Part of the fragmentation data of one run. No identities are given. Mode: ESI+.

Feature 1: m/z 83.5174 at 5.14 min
56.0502 999
59.3793 182
73.3054 192

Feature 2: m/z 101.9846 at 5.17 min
56.9655 999
70.0131 137
79.0183 453
88.0235 243

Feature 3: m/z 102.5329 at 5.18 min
56.9655 999
70.0131 93
79.0183 392
88.0235 212

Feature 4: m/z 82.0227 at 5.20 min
56.2791 33
56.9655 999
58.5053 46
67.5104 138
71.1808 143
75.5370 44

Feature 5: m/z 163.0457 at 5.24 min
80.9455 64
84.9600 30
105.0337 60
116.9662 101
122.0192 70
138.0337 73
139.9819 197
140.0296 999
163.0456 618

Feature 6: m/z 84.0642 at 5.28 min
56.0502 999
67.0549 30

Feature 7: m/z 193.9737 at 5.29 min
58.0658 300
107.0493 190
135.0440 999
170.9575 37

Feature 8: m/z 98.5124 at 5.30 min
56.9655 999

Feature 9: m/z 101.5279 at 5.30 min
56.9655 999
70.0131 160
79.0183 508
88.0235 154

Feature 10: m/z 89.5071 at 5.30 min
50.0258 32
61.0290 276
72.0449 90
72.0813 999

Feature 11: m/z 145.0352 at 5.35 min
60.9871 42
78.9975 70
97.0078 109
104.0088 40
121.9662 68
122.0192 999
145.0350 153

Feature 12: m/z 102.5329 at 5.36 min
56.9655 999
70.0132 78
79.0183 406
88.0234 196

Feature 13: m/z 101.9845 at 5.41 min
56.9655 999
70.0130 127
79.0183 552
88.0235 248

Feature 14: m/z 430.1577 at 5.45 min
55.9573 33
71.9128 77
367.0309 48
424.0972 45
430.1570 999

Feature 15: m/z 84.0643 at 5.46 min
56.0502 999

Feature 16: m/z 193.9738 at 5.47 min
58.0658 275
107.0493 164
135.0439 999
170.9575 41

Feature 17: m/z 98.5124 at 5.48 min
56.9655 999

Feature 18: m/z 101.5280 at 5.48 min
56.9655 999
70.0131 154
79.0183 474
88.0235 160

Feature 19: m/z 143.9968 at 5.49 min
70.0656 42
84.9601 999
98.0604 142
98.0969 45
102.9704 183
120.9806 35
125.9862 42
143.9972 34

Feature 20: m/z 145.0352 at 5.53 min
60.9871 47
62.9296 33
78.9975 65
97.0079 114
104.0086 38
121.9661 80
122.0193 999
145.0351 172

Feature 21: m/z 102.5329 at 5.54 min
56.9655 999
70.0130 136
79.0184 399
88.0236 228

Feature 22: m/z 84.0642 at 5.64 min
56.0502 999
67.0547 52

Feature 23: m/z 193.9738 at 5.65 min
56.9654 38
58.0658 251
107.0493 191
135.0439 999

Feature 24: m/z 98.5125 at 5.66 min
56.9655 999

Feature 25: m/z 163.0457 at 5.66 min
80.9455 54
84.9602 47
105.0338 97
116.9663 92
122.0193 62
138.0341 60
139.9821 201
140.0297 999
163.0457 654

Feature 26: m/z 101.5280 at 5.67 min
56.9654 999
70.0131 163
79.0183 499
88.0235 172

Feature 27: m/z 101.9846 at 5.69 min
56.9655 999
70.0132 134
79.0183 532
88.0235 223

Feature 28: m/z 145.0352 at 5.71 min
60.9871 37
62.9298 46
78.9976 64
97.0079 113
104.0088 41
121.9662 106
122.0192 999
145.0350 188

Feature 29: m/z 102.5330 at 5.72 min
56.9655 999
70.0130 128
79.0183 340
88.0236 223

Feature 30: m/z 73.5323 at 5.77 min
56.0502 999
57.0342 452
58.7229 93

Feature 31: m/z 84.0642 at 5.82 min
56.0502 999
67.0550 40

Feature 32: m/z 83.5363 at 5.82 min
50.2929 748
56.0502 999
62.6092 542
63.5394 517
79.2879 538
80.1487 540

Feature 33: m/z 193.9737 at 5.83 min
58.0658 231
107.0494 189
135.0439 999

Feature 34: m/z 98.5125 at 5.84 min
56.9655 999

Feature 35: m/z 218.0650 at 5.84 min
53.0393 53
56.9655 151
95.0495 86
105.0337 999
179.0011 80
197.0119 369
215.0223 97

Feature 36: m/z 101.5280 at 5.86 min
56.9654 999
59.0610 38
70.0131 150
79.0183 461
88.0235 169

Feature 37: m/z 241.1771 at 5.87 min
84.9600 59
89.8708 11
95.0858 12
105.0337 13
106.0370 14
131.0367 12
150.8721 13
163.8089 11
166.8923 12
176.9377 15
176.9805 53
199.9961 295
218.0070 157
223.0127 50
241.1770 999

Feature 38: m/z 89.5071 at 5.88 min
61.0291 250
71.8815 55
72.0449 90
72.0813 999

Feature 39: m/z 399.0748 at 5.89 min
56.9655 216
84.9602 85
95.0496 41
105.0337 687
149.0596 626
160.9913 28
179.0013 148
197.0120 853
202.0172 27
215.0222 215
220.0277 144
238.0381 31
267.0531 118
285.0639 35
290.0693 28
371.0800 170
399.0743 999

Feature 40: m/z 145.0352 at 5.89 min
60.9871 36
62.9297 50
78.9975 61
97.0079 123
104.0087 42
121.9661 107
122.0192 999
145.0351 188

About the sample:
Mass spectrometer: Q Exactive Plus
Study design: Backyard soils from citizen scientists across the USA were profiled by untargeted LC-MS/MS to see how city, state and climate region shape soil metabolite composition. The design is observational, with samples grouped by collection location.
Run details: extract: methanol/dichloromethane/ethyl acetate/acetonitrile 1:1:1:1; material: backyard soil; state: CA; method: C18 reverse phase, positive mode, Q Exactive Plus; setting: city: Ladera Ranch
Study: Universtiy of Oklahoma USA soils 2019
Tags: soil, citizen science
Accession: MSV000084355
